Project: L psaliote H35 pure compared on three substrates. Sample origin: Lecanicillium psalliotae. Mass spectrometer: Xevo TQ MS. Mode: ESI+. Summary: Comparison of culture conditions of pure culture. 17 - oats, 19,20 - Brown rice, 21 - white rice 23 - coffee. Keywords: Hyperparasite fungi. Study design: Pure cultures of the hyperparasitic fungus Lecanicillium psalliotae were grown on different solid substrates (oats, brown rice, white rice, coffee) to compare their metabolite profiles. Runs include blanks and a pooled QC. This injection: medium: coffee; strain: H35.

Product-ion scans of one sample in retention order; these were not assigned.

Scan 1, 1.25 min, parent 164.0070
79.0508 111, 80.0488 105, 83.9407 60, 84.9367 67, 85.9275 69, 107.0457 106, 107.0569 106, 107.0725 102, 108.0427 264, 117.0199 129, 117.0584 129, 119.0485 65, 121.0689 105, 122.0608 365, 122.0803 79, 123.0773 65, 128.0279 83, 130.0070 106, 131.0024 140, 131.0150 193, 135.0598 87, 136.0741 999, 137.0566 73, 137.0746 60, 138.0569 69, 140.0684 97, 144.9998 79, 146.0618 375, 147.0591 120, 147.0929 143, 147.1204 92, 148.0376 171, 149.0265 139, 150.0540 171

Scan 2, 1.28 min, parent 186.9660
95.9705 286, 101.0197 314, 104.9887 145, 114.9950 174, 127.0105 129, 127.0312 213, 128.0298 190, 129.0164 185, 138.9892 241, 143.0850 679, 144.0843 140, 145.0133 670, 145.9968 118, 146.0422 999, 147.0480 208, 147.0730 174, 148.1287 376, 149.0233 163, 149.0655 135, 153.0572 168, 155.0144 118, 160.0780 258, 169.0847 185, 170.9928 118, 172.0067 168, 173.0000 128, 173.0989 213, 177.8045 179

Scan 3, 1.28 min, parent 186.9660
87.0474 235, 105.9628 87, 116.9746 194, 121.0310 268, 126.0387 153, 127.0035 141, 127.0326 570, 128.0316 490, 135.0157 141, 139.9656 87, 143.0801 133, 144.0176 101, 145.0031 362, 145.0253 94, 145.9995 148, 146.0399 698, 146.0608 174, 147.0141 94, 147.1190 113, 148.0860 154, 148.9791 94, 149.0143 165, 149.0280 259, 153.0413 999, 154.9876 121, 162.0688 121, 164.0483 101, 169.0214 126, 170.0956 141, 172.0212 101, 172.1259 134, 175.0677 141

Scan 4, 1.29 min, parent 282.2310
83.0848 505, 91.0538 352, 121.1025 333, 136.0622 999, 142.1233 741, 149.1311 333, 156.8680 387, 157.0088 494, 157.1557 526, 165.0120 333, 179.8810 569, 179.9489 720, 180.8726 301, 181.0325 451, 187.1507 548, 193.9182 335, 193.9300 453, 198.9809 698, 200.2073 333, 200.8546 687, 201.8680 851, 212.9756 301, 213.8872 462, 220.0622 387, 220.9664 301, 225.8672 483, 241.8809 450, 242.0401 290, 242.8862 763, 242.9690 526, 243.0456 569, 243.0904 354, 248.0196 333, 248.1243 408, 264.0858 354, 265.0833 312

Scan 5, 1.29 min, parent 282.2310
133.0145 252, 136.9934 393, 139.1179 242, 140.9227 299, 152.9021 346, 165.0137 323, 165.1613 267, 170.0378 268, 174.8656 299, 179.9402 795, 183.0217 291, 193.9279 252, 197.0803 244, 197.9677 810, 199.9570 323, 200.8487 429, 200.8600 326, 201.0146 393, 201.8637 579, 202.0454 309, 203.0505 401, 209.0404 323, 210.9964 275, 213.0752 386, 213.8942 566, 215.8945 236, 217.9789 386, 225.0530 252, 227.0066 252, 241.8864 440, 242.0527 999, 245.1492 283, 247.2444 393, 248.1010 559, 265.2540 590, 267.9951 299

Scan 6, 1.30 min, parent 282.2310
68.0562 250, 130.9452 277, 142.9907 216, 153.0342 446, 153.0542 298, 153.8846 230, 169.0007 999, 169.0111 346, 172.8572 242, 172.8688 289, 173.0872 575, 179.1022 216, 182.9308 210, 183.0168 320, 184.9106 404, 196.0226 217, 196.9188 181, 199.9656 906, 202.0456 352, 209.0513 257, 213.8888 719, 214.9300 318, 227.0069 379, 241.1926 419, 242.9583 176, 243.0965 243, 243.2541 230, 244.9165 176, 249.9644 473, 250.9693 223, 255.1149 277, 262.9209 832, 263.0830 361, 265.2542 257, 267.0732 196, 268.1154 196

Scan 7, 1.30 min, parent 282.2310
93.0711 379, 128.9663 476, 135.1122 285, 149.9213 204, 157.8664 187, 157.8868 186, 167.9750 428, 172.9920 204, 173.0809 272, 181.0621 292, 191.1719 414, 197.0490 312, 198.1480 999, 198.9682 679, 199.9638 196, 200.8578 544, 203.0513 251, 213.8885 843, 223.0634 625, 223.2022 224, 225.0738 305, 238.0733 414, 239.0026 599, 239.0612 231, 241.0215 224, 241.0464 306, 241.8929 217, 242.2563 279, 242.9492 238, 244.0286 190, 247.2414 406, 248.0134 251, 260.9503 251, 264.2064 292, 267.0659 332, 268.0309 530

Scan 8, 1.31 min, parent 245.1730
50.9817 91, 51.0311 96, 92.0823 77, 94.8717 104, 95.0140 77, 95.0856 70, 121.1006 94, 126.0180 80, 136.0698 69, 144.9143 215, 165.1011 72, 171.1261 62, 181.0249 101, 181.7800 86, 188.9067 999, 192.9794 102, 197.2406 93, 197.9381 77, 201.8336 88, 201.8875 99, 204.2140 88, 206.9082 141, 206.9262 208, 211.1430 67, 214.0697 85

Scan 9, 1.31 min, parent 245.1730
93.9749 80, 119.0433 112, 135.1114 86, 143.0069 105, 143.0269 191, 144.9125 223, 147.0708 77, 147.1149 106, 147.1222 105, 156.9687 137, 160.0307 242, 161.1313 134, 163.0096 115, 166.1610 89, 175.1460 519, 188.9045 999, 191.0669 120, 192.0266 118, 192.9873 121, 193.0509 83, 194.9540 140, 204.9848 108, 205.0041 96, 205.0196 392, 206.9139 234, 207.0276 97, 207.0439 75, 207.0721 83, 207.1018 214, 210.9944 112, 211.0514 115, 222.9853 89, 226.0352 122, 227.0267 147, 229.0294 96, 230.1026 77

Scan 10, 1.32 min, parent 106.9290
53.2923 491, 54.6105 324, 62.5461 403, 66.8807 491, 70.1104 307, 75.7581 999, 81.0586 579, 82.2359 307, 85.5456 289, 86.6213 289, 93.1743 315, 97.1335 315, 99.7413 368

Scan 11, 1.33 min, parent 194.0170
69.0845 491, 70.0676 394, 110.9544 246, 121.9847 388, 135.0666 240, 154.1527 565, 155.0684 376, 157.0493 343, 158.0623 240, 161.0344 360, 164.0677 240, 176.0680 354, 178.0863 244, 181.0190 999, 183.0716 240

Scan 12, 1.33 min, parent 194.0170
72.9376 582, 72.9447 396, 79.0012 306, 99.0020 731, 111.9687 357, 114.9969 268, 116.0592 391, 119.0482 227, 120.0874 742, 132.9621 646, 133.0606 453, 134.0532 258, 136.0292 288, 138.9628 474, 141.0519 360, 146.0888 258, 148.0760 783, 149.0799 258, 150.0961 237, 151.1113 308, 154.9097 237, 154.9920 433, 155.0110 462, 155.0215 334, 155.0307 591, 156.9744 227, 157.0090 680, 157.0438 721, 158.0040 597, 167.0868 227, 176.0734 649, 178.0858 603, 179.0389 340, 180.0143 247, 181.0152 999
